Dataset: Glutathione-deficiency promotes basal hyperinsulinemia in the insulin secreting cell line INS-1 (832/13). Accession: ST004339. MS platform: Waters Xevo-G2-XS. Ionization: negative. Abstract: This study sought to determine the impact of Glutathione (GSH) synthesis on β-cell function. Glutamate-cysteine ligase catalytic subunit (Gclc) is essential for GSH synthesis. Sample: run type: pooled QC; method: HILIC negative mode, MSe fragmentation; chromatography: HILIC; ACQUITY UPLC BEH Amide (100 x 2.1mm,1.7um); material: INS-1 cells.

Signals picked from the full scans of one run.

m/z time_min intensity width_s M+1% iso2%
396.980 4.37 9.0e3 10 - -
840.721 4.37 8.9e3 10 - -
408.875 4.37 8.8e3 5 - -
815.928 4.37 8.0e3 6 - -
576.821 4.37 5.5e3 10 - -
1036.675 4.37 5.4e3 7 - -
676.794 4.37 4.5e3 9 - -
817.925 4.37 4.3e3 6 - -
608.819 4.37 4.1e3 9 - -
314.884 4.37 3.8e3 8 - -
913.907 4.37 3.3e3 5 - -
860.723 4.37 3.3e3 7 - -
616.886 4.37 3.1e3 9 - -
398.975 4.37 3.1e3 8 - -
412.860 4.37 3.0e3 5 - -
312.896 4.37 2.8e3 8 - -
518.908 4.37 2.7e3 10 - -
510.933 4.37 2.7e3 7 - -
392.879 4.37 2.7e3 9 - -
950.744 4.37 2.6e3 6 - -
650.876 4.38 5.0e4 7 16 11
520.866 4.38 5.0e4 6 - -
770.775 4.38 4.6e4 8 14 60
952.716 4.38 2.2e4 8 - -
128.958 4.38 1.7e4 9 - -
522.864 4.38 1.6e4 6 - -
226.936 4.38 1.6e4 8 - -
954.712 4.38 1.6e4 8 22 41
604.855 4.38 1.4e4 6 - -
1050.695 4.38 1.4e4 7 - -
1138.766 4.38 1.3e4 6 - -
538.878 4.38 1.2e4 5 - -
328.901 4.38 1.2e4 8 - -
1052.691 4.38 1.1e4 7 - -
702.809 4.38 1.1e4 6 - -
1148.669 4.38 9.7e3 7 29 88
310.898 4.38 9.6e3 9 - -
574.818 4.38 9.4e3 10 - -
426.879 4.38 9.3e3 8 - -
819.871 4.38 8.6e3 5 - -
800.782 4.38 7.7e3 7 - -
858.732 4.38 7.6e3 8 - -
774.771 4.38 6.9e3 8 - -
238.995 4.38 5.9e3 10 - -
898.765 4.38 5.9e3 6 - -
330.898 4.38 5.3e3 8 - -
1054.687 4.38 5.2e3 8 - -
1000.729 4.38 4.8e3 6 - -
1152.662 4.38 4.5e3 7 - -
706.798 4.38 4.3e3 7 - -
972.726 4.38 3.7e3 7 - -
806.765 4.38 3.5e3 6 - -
526.853 4.38 3.5e3 6 - -
866.793 4.38 3.0e3 8 - -
611.023 4.38 2.8e3 7 - -
610.813 4.38 2.6e3 7 - -
940.810 4.40 6.8e4 4 19 66
966.731 4.40 6.4e4 7 18 76
650.870 4.40 5.9e4 9 13 9
926.791 4.40 5.4e4 5 19 68
454.917 4.40 5.3e4 5 8 -
1078.724 4.40 5.3e4 5 22 85
716.823 4.40 5.3e4 5 12 50
637.928 4.40 4.9e4 4 15 -
735.907 4.40 4.2e4 4 - -
748.853 4.40 3.8e4 4 14 -
1064.709 4.40 3.6e4 5 20 86
59.014 4.40 3.6e4 7 - -
356.942 4.40 3.6e4 5 - -
1038.791 4.40 3.5e4 4 - -
552.896 4.40 3.5e4 5 - -
525.934 4.40 3.4e4 5 - -
1024.770 4.40 3.2e4 5 23 -
814.800 4.40 3.1e4 5 18 62
343.997 4.40 3.0e4 5 11 19
427.958 4.40 3.0e4 5 - -
1040.785 4.40 2.9e4 4 25 -
886.764 4.40 2.8e4 5 15 19
1176.699 4.40 2.8e4 5 26 99
636.858 4.40 2.6e4 5 - -
846.826 4.40 2.2e4 4 - -
1162.688 4.40 2.2e4 5 23 93
912.780 4.40 2.2e4 6 22 68
1122.750 4.40 2.1e4 4 - -
737.903 4.40 2.0e4 4 - -
734.834 4.40 1.9e4 5 - -
1124.747 4.40 1.8e4 3 - -
721.888 4.40 1.8e4 4 - -
623.913 4.40 1.8e4 5 - -
440.900 4.40 1.6e4 5 - -
1082.723 4.40 1.6e4 5 - -
833.886 4.40 1.6e4 4 - -
437.115 4.40 1.6e4 4 - -
832.815 4.40 1.6e4 5 - -
872.747 4.40 1.5e4 7 - -
1010.757 4.40 1.5e4 5 24 77
970.727 4.40 1.5e4 7 - -
788.786 4.40 1.3e4 7 - -
944.804 4.40 1.3e4 3 - -
916.762 4.40 1.2e4 5 - -
622.836 4.40 1.2e4 7 - -
1180.692 4.40 1.1e4 5 24 36
818.789 4.40 1.1e4 5 - -
1068.703 4.40 1.1e4 7 - -
720.814 4.40 1.1e4 6 - -
335.929 4.40 1.1e4 5 - -
342.925 4.40 1.1e4 6 - -
1172.735 4.40 1.0e4 5 - -
930.794 4.40 1.0e4 6 - -
527.933 4.40 1.0e4 5 - -
1014.742 4.40 1.0e4 5 - -
1108.732 4.40 9.9e3 5 - -
835.882 4.40 9.8e3 4 - -
690.806 4.40 9.5e3 7 - -
1110.733 4.40 9.0e3 5 - -
723.891 4.40 8.8e3 4 - -
1112.713 4.40 8.4e3 4 - -
1166.678 4.40 8.2e3 7 - -
139.973 4.40 7.5e3 5 - -
1174.731 4.40 7.5e3 5 - -
606.862 4.40 7.3e3 6 - -
976.778 4.40 7.3e3 6 - -
918.758 4.40 7.2e3 5 - -
429.954 4.40 7.2e3 5 - -
1060.739 4.40 7.2e3 5 - -
1016.738 4.40 7.1e3 4 - -
625.913 4.40 7.0e3 5 - -
1158.718 4.40 6.9e3 5 - -
329.981 4.40 6.8e3 6 - -
524.856 4.40 6.8e3 7 - -
971.796 4.40 6.5e3 5 - -
1062.734 4.40 6.5e3 7 - -
433.904 4.40 6.4e3 5 - -
1114.713 4.40 6.3e3 4 - -
630.900 4.40 6.2e3 7 - -
1027.776 4.40 5.7e3 4 - -
1069.776 4.40 5.4e3 5 - -
624.833 4.40 5.4e3 5 - -
722.805 4.40 5.3e3 6 - -
902.745 4.40 5.3e3 5 - -
804.772 4.40 5.3e3 6 - -
978.774 4.40 5.2e3 5 - -
258.964 4.40 5.2e3 5 - -
973.800 4.40 5.1e3 5 - -
964.768 4.40 5.0e3 6 - -
704.807 4.40 4.9e3 7 - -
996.736 4.40 4.8e3 5 - -
802.787 4.40 4.8e3 6 - -
428.875 4.40 4.8e3 9 - -
511.917 4.40 4.7e3 6 - -
900.755 4.40 4.7e3 4 - -
1098.700 4.40 4.7e3 5 - -
1198.675 4.40 4.7e3 5 - -
1084.701 4.40 4.5e3 5 - -
543.947 4.40 4.3e3 5 - -
1071.771 4.40 4.2e3 4 - -
904.737 4.40 4.1e3 5 - -
1002.718 4.40 3.8e3 5 - -
957.783 4.40 3.7e3 4 - -
878.797 4.40 3.7e3 4 - -
531.003 4.40 3.7e3 5 - -
874.744 4.40 3.4e3 6 - -
1192.697 4.40 3.3e3 5 - -
1146.704 4.40 3.3e3 7 - -
628.978 4.40 3.3e3 5 - -
959.786 4.40 3.3e3 6 - -
1048.725 4.40 3.1e3 6 - -
1116.711 4.40 2.9e3 4 - -
1194.692 4.40 2.8e3 4 - -
349.048 4.40 2.8e3 8 - -
1057.759 4.40 2.8e3 5 - -
508.881 4.40 2.7e3 6 - -
708.792 4.40 2.6e3 5 - -
875.812 4.40 2.6e3 5 - -
588.835 4.42 2.4e4 8 14 60
984.740 4.42 2.1e4 7 21 24
434.947 4.42 1.1e4 10 - -
299.001 4.42 8.7e3 11 - -
238.992 4.42 7.6e3 10 - -
532.923 4.42 5.6e3 8 - -
592.839 4.42 5.4e3 8 - -
490.854 4.42 4.1e3 6 - -
496.951 4.42 3.4e3 7 - -
251.071 4.44 1.0e4 11 - -
141.016 4.45 1.3e4 19 - -
299.136 4.45 1.1e4 3 - -
234.001 4.45 6.1e3 7 - -
168.032 4.45 4.4e3 4 - -
153.059 4.45 3.6e3 6 - -
560.805 4.45 2.8e3 4 - -
301.121 4.47 3.5e3 4 - -
351.079 4.47 3.3e3 4 - -
111.018 4.49 4.4e3 6 - -
189.065 4.49 3.9e3 5 - -
107.035 4.49 3.2e3 7 - -
146.045 4.49 2.6e3 7 - -
201.025 4.50 5.4e4 15 19 14
302.036 4.50 1.8e4 7 34 12
181.995 4.50 1.7e4 4 - -
139.982 4.50 1.3e4 6 - -
